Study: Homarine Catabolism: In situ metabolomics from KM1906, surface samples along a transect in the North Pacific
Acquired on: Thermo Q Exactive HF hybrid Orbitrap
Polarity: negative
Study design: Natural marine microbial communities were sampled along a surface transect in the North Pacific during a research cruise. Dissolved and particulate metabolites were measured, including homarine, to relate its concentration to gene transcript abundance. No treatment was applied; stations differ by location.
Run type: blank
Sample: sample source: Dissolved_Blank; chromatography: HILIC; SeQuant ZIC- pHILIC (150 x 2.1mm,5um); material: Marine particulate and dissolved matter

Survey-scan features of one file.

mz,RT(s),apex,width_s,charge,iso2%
159.067,1048,3.6e5,6,-,-
157.051,1048,3.6e5,6,-,-
175.062,1048,3.5e5,7,-,-
123.056,1048,3.5e5,10,-,-
83.024,1049,1.8e6,6,-,-
68.013,1049,7.9e5,6,-,-
65.013,1049,6.3e5,6,-,-
82.029,1049,5.7e5,6,-,-
95.024,1049,4.4e5,6,-,-
66.009,1049,4.4e5,4,-,-
82.040,1049,3.8e5,7,-,-
162.960,1050,5.9e5,94,-,-
115.076,1051,3.7e5,371,-,-
61.001,1058,3.5e5,57,-,-
91.029,1062,7.5e5,15,-,-
96.959,1066,5.4e5,5,-,-
96.959,1072,9.9e5,13,-,-
158.925,1072,1.7e6,13,-,-
61.987,1072,1.1e6,5,-,-
316.870,1072,5.8e5,10,-,-
238.892,1073,2.5e7,11,-,-
260.874,1073,2.5e6,17,-,-
118.941,1073,2.1e6,12,-,-
500.774,1073,5.3e5,10,-,-
240.896,1073,4.5e5,11,-,-
78.958,1073,4.2e5,13,-,-
271.865,1073,3.6e5,14,-,-
394.847,1073,3.5e5,10,-,-
478.791,1074,6.2e5,9,-,-
282.856,1075,9.6e5,18,-,-
522.756,1075,3.5e5,11,-,-
135.944,1078,4.1e5,19,-,-
61.987,1082,1.3e6,7,-,-
214.082,1084,4.7e5,20,-,-
61.987,1087,1.3e6,9,-,-
61.017,1088,5.1e5,15,-,-
107.036,1089,6.2e5,4,-,-
109.040,1091,1.1e6,7,-,-
83.024,1091,1.1e6,7,-,-
107.035,1091,1.0e6,7,-,-
91.029,1091,6.6e5,17,-,-
145.051,1091,5.5e5,8,-,-
68.013,1091,5.3e5,8,-,-
92.024,1091,4.4e5,8,-,-
136.051,1091,4.1e5,10,-,-
65.013,1092,4.1e5,7,-,-
214.081,1096,4.4e5,16,1,-
61.987,1100,1.3e6,5,-,-
318.859,1100,5.0e5,12,-,-
61.987,1106,1.4e6,7,-,-
122.035,1110,3.5e5,4,-,-
61.987,1112,1.4e6,4,-,-
80.964,1113,6.9e5,62,-,-
61.987,1118,1.4e6,8,-,-
214.081,1120,4.7e5,7,1,-
61.017,1122,7.1e5,7,-,-
61.987,1124,1.6e6,5,-,-
106.040,1127,3.1e6,15,-,-
83.024,1128,9.1e5,13,-,-
68.013,1128,4.7e5,5,-,-
61.987,1129,1.4e6,8,-,-
61.001,1131,3.7e5,23,-,-
154.947,1133,7.1e5,137,-,-
61.018,1133,3.5e5,6,-,-
61.017,1140,5.6e5,8,-,-
61.987,1141,1.4e6,8,-,-
136.051,1141,4.1e5,8,-,-
109.040,1160,9.2e5,7,-,-
61.987,1161,1.4e6,20,-,-
61.001,1168,3.9e5,64,-,-
83.024,1170,1.6e6,13,-,-
109.040,1170,1.6e6,7,1,-
107.035,1170,1.2e6,14,-,-
68.013,1170,7.0e5,13,-,-
65.013,1170,7.0e5,7,-,-
145.051,1170,5.8e5,14,-,-
122.035,1170,5.7e5,13,-,-
82.029,1170,4.5e5,15,-,-
66.009,1170,3.9e5,4,-,-
107.024,1170,3.7e5,13,-,-
214.081,1171,4.8e5,7,-,-
106.040,1172,4.0e6,14,-,-
163.062,1172,4.0e5,14,-,-
120.056,1172,3.5e5,14,-,-
91.029,1173,7.0e5,17,-,-
109.040,1175,1.3e6,7,-,-
136.051,1175,5.4e5,14,-,-
132.056,1176,7.3e5,21,-,-
148.051,1176,4.5e5,10,-,-
61.987,1182,1.3e6,20,-,-
61.017,1182,5.7e5,7,-,-
115.076,1182,4.1e5,101,-,-
100.985,1193,5.7e5,352,-,-
106.040,1195,4.0e6,3,-,-
105.045,1195,4.3e5,6,-,-
145.051,1196,5.7e5,10,-,-
122.035,1196,3.9e5,6,-,-
109.040,1196,1.5e6,10,-,-
68.013,1196,5.8e5,10,-,-
82.029,1196,4.4e5,8,-,-
163.062,1196,4.0e5,10,-,-
61.987,1207,1.3e6,11,-,-
157.015,1209,7.7e5,641,-,-
61.987,1214,1.5e6,5,-,-
214.081,1216,5.6e5,60,-,-
61.987,1218,1.3e6,5,-,-
106.040,1224,4.3e6,7,1,-
109.040,1224,1.4e6,9,-,-
107.035,1224,1.2e6,18,-,-
145.051,1224,6.4e5,4,-,-
92.024,1224,5.7e5,4,-,-
122.035,1224,4.9e5,4,-,-
120.056,1224,3.8e5,4,-,-
163.062,1224,3.7e5,22,-,-
134.035,1224,3.5e5,21,-,-
61.987,1228,1.3e6,11,-,-
109.040,1228,1.3e6,13,-,-
91.021,1230,3.5e5,206,-,-
61.987,1234,1.3e6,6,-,-
65.013,1236,4.9e5,14,-,-
61.017,1236,4.3e5,10,-,-
61.987,1240,1.2e6,7,-,-
61.987,1244,1.4e6,20,-,-
80.964,1244,6.7e5,42,-,-
92.024,1245,5.0e5,4,-,-
65.013,1246,5.5e5,6,-,-
83.024,1247,1.7e6,5,-,-
109.040,1247,1.7e6,20,1,-
68.013,1247,9.4e5,5,-,-
91.029,1247,9.0e5,14,-,-
145.051,1247,7.0e5,12,-,-
136.051,1247,5.6e5,14,-,-
148.051,1247,5.6e5,11,-,-
122.035,1247,5.4e5,6,-,-
66.009,1247,4.4e5,7,-,-
163.062,1247,4.3e5,12,-,-
134.035,1247,4.1e5,14,-,-
95.024,1247,3.5e5,13,-,-
61.017,1248,5.5e5,5,-,-
107.035,1249,1.0e6,26,-,-
90.970,1251,5.7e5,220,-,-
83.024,1255,9.5e5,13,-,-
115.076,1260,4.4e5,122,-,-
214.082,1261,4.5e5,20,-,-
61.017,1262,9.1e5,9,1,-
211.912,1262,3.5e5,7,-,-
61.987,1266,1.3e6,14,-,-
214.080,1273,4.2e5,32,-,-
61.987,1277,1.2e6,7,-,-
61.017,1277,3.6e5,6,-,-
106.040,1278,4.5e6,4,-,-
83.024,1278,1.9e6,3,-,-
109.040,1278,1.8e6,4,-,-
68.013,1278,1.0e6,4,-,-
65.013,1278,7.4e5,4,-,-
92.024,1278,6.1e5,4,-,-
122.035,1278,5.6e5,4,-,-
107.024,1278,5.4e5,4,-,-
134.035,1278,5.2e5,4,-,-
82.029,1278,4.7e5,5,-,-
66.009,1278,4.6e5,6,-,-
95.024,1278,3.8e5,4,-,-
110.035,1278,3.6e5,4,-,-
61.987,1285,1.2e6,4,-,-
131.035,1287,3.6e5,10,-,-
132.056,1289,8.2e5,23,-,-
122.035,1289,5.2e5,7,-,-
106.040,1290,3.8e6,15,-,-
91.029,1290,7.1e5,15,-,-
61.987,1296,1.4e6,11,-,-
80.964,1298,6.1e5,40,-,-
100.985,1301,6.4e5,43,-,-
214.081,1301,4.4e5,32,-,-
61.987,1302,1.2e6,6,-,-
61.987,1311,1.2e6,16,-,-
80.964,1311,5.4e5,13,-,-
109.040,1315,1.0e6,6,-,-
